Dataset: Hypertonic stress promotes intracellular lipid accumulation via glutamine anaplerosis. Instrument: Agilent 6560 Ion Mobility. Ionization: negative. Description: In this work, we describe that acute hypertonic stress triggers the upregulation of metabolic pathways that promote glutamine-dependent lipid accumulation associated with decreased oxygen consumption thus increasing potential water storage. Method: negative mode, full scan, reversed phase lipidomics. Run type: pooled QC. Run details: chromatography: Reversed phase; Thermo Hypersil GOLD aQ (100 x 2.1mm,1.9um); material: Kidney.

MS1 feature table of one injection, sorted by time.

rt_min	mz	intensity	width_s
14.97	933.823	9.7e3	45
14.97	245.003	9.4e3	15
14.97	961.855	9.3e3	57
14.97	917.061	9.2e3	21
14.97	887.056	8.8e3	49
14.97	224.999	8.8e3	22
14.99	469.020	1.3e4	47
14.99	204.991	1.3e4	50
14.99	515.023	1.2e4	52
14.99	535.024	1.1e4	44
14.99	833.054	1.1e4	13
14.99	471.018	1.1e4	49
14.99	511.025	1.1e4	49
14.99	875.791	1.1e4	76
14.99	333.009	1.1e4	50
14.99	521.023	1.1e4	53
14.99	379.010	1.1e4	31
14.99	321.007	1.0e4	29
14.99	349.006	1.0e4	46
14.99	553.026	9.9e3	56
14.99	917.822	9.8e3	40
14.99	257.003	9.6e3	21
14.99	263.004	9.5e3	17
14.99	303.003	9.3e3	20
14.99	327.004	9.2e3	24
14.99	857.055	9.1e3	62
14.99	907.058	8.9e3	26
14.99	937.062	8.8e3	37
14.99	790.737	8.8e3	21
14.99	931.060	8.6e3	18
14.99	297.002	8.6e3	10
14.99	995.067	8.2e3	10
14.99	923.060	8.1e3	26
15.00	515.018	1.3e4	10
15.00	581.025	1.2e4	61
15.00	375.006	1.1e4	44
15.00	477.020	1.1e4	52
15.00	273.009	1.1e4	14
15.00	443.015	1.0e4	49
15.00	631.030	1.0e4	61
15.00	192.991	9.9e3	22
15.00	311.169	9.8e3	11
15.00	409.012	9.4e3	13
15.00	305.006	9.0e3	25
15.00	947.847	8.5e3	9
15.00	925.061	8.3e3	54
15.00	909.058	8.3e3	26
15.00	941.062	8.0e3	19
15.00	957.065	7.9e3	10
15.02	689.681	2.6e4	12
15.02	936.669	2.4e4	9
15.02	1321.326	2.2e4	6
15.02	415.014	1.2e4	38
15.02	289.008	1.2e4	45
15.02	593.031	1.2e4	56
15.02	451.017	1.1e4	66
15.02	385.012	1.1e4	25
15.02	475.019	1.0e4	49
15.02	503.021	1.0e4	46
15.02	254.987	1.0e4	20
15.02	461.019	1.0e4	43
15.02	425.013	1.0e4	24
15.02	859.055	9.6e3	23
15.02	635.035	9.6e3	49
15.02	895.058	9.1e3	29
15.02	935.060	8.9e3	22
15.02	913.061	8.9e3	27
15.02	881.058	8.8e3	35
15.02	292.998	8.7e3	10
15.02	947.061	8.5e3	32
15.02	229.144	8.3e3	11
15.02	1005.066	8.3e3	10
15.02	945.062	8.2e3	19
15.04	223.026	1.2e4	5
15.04	247.000	1.1e4	25
15.04	607.032	1.1e4	58
15.04	345.007	1.1e4	45
15.04	299.002	1.1e4	12
15.04	473.017	1.0e4	16
15.04	785.049	1.0e4	62
15.04	337.001	9.6e3	22
15.04	897.057	9.2e3	43
15.04	209.004	8.6e3	10
15.04	965.064	8.0e3	7
15.04	975.064	7.8e3	8
15.05	371.010	1.0e4	39
15.05	491.020	1.0e4	51
15.05	274.998	9.2e3	15
15.05	231.004	9.1e3	21
15.05	180.990	8.6e3	7
15.05	155.071	8.3e3	21
15.07	770.607	2.4e4	14
15.07	483.019	1.2e4	49
15.07	230.988	1.2e4	43
15.07	817.054	1.0e4	12
15.07	295.000	9.8e3	20
15.07	162.983	7.8e3	9
15.09	280.997	1.3e4	48
15.09	325.002	1.1e4	32
15.09	369.008	1.1e4	14
15.09	315.006	7.7e3	6
15.12	1566.239	2.0e4	9
15.12	836.624	1.4e4	17
15.12	809.607	1.4e4	9
15.12	345.010	8.0e3	6
15.14	676.625	2.4e4	7
15.14	1618.273	2.4e4	8
15.14	889.827	1.4e4	127
15.15	624.594	1.5e4	4
15.17	691.688	1.5e4	9
15.17	1660.293	1.4e4	9
15.17	954.638	1.1e4	19
15.18	1634.293	2.3e4	9
15.20	928.628	2.2e4	17
15.20	993.650	8.6e3	11
15.22	874.669	2.3e4	16
15.22	607.600	8.4e3	12
15.23	728.641	1.7e4	7
15.23	812.617	1.5e4	11
15.23	1579.268	1.1e4	9
15.23	896.676	8.7e3	15
15.25	1647.320	2.3e4	10
15.25	848.651	2.3e4	19
15.25	771.637	2.0e4	14
15.25	593.584	8.9e3	24
15.25	649.616	7.7e3	16
15.27	786.606	1.3e4	5
15.27	817.768	1.1e4	35
15.27	806.743	8.0e3	13
15.27	1190.769	7.7e3	14
15.28	773.739	1.7e4	20
15.28	535.546	1.3e4	24
15.30	861.791	1.7e4	38
15.30	1595.279	1.6e4	9
15.30	1530.218	1.0e4	5
15.30	963.857	9.0e3	21
15.30	731.579	8.6e3	4
15.30	1556.233	8.4e3	6
15.32	850.603	1.8e4	8
15.32	1540.202	8.2e3	4
15.33	1189.766	1.1e4	25
15.33	1505.292	1.1e4	4
15.35	709.611	2.1e4	9
15.35	1404.209	1.8e4	6
15.37	682.592	1.7e4	9
15.37	1479.279	1.4e4	6
15.37	129.019	1.0e4	9
15.38	810.636	2.1e4	14
15.38	718.636	2.0e4	9
15.38	656.576	1.6e4	5
15.38	241.008	1.1e4	47
15.40	1572.277	1.9e4	14
15.40	1380.205	1.3e4	4
15.40	162.982	1.0e4	10
15.42	1395.345	1.9e4	5
15.42	1546.261	1.3e4	11
15.43	869.670	2.0e4	7
15.43	852.614	1.7e4	8
15.43	849.783	1.2e4	64
15.47	369.007	1.3e4	18
15.47	764.721	1.1e4	11
15.47	294.999	9.2e3	14
15.47	337.028	8.9e3	5
15.48	715.697	1.7e4	7
15.48	285.000	1.1e4	17
15.50	842.599	2.1e4	47
15.50	377.011	1.0e4	68
15.52	703.694	1.3e4	25
15.52	882.704	1.0e4	6
15.52	744.556	8.6e3	18
15.53	549.560	1.4e4	27
15.53	833.058	1.1e4	7
15.53	254.994	1.1e4	8
15.53	283.004	1.1e4	16
15.55	266.988	8.7e3	8
15.55	267.006	8.4e3	7
15.57	242.988	1.3e4	20
15.57	533.022	1.2e4	8
15.57	264.991	1.0e4	9
15.57	735.711	9.1e3	7
15.57	947.854	9.0e3	38
15.57	997.066	8.6e3	33
15.57	607.567	8.5e3	4
15.58	868.608	2.2e4	14
15.58	345.009	1.1e4	9
15.58	607.601	1.1e4	10
15.58	229.144	8.3e3	7
15.58	1035.069	8.3e3	34
15.58	285.207	7.9e3	16
15.60	819.776	2.2e4	11
15.60	669.624	1.8e4	5
15.60	242.992	1.3e4	14
15.60	796.622	1.3e4	8
15.60	873.678	1.1e4	5
15.60	293.000	1.0e4	14
15.60	155.071	9.3e3	13
15.60	859.811	8.7e3	7
15.62	805.761	2.6e4	37
15.62	719.716	2.0e4	15
15.62	949.063	1.0e4	38
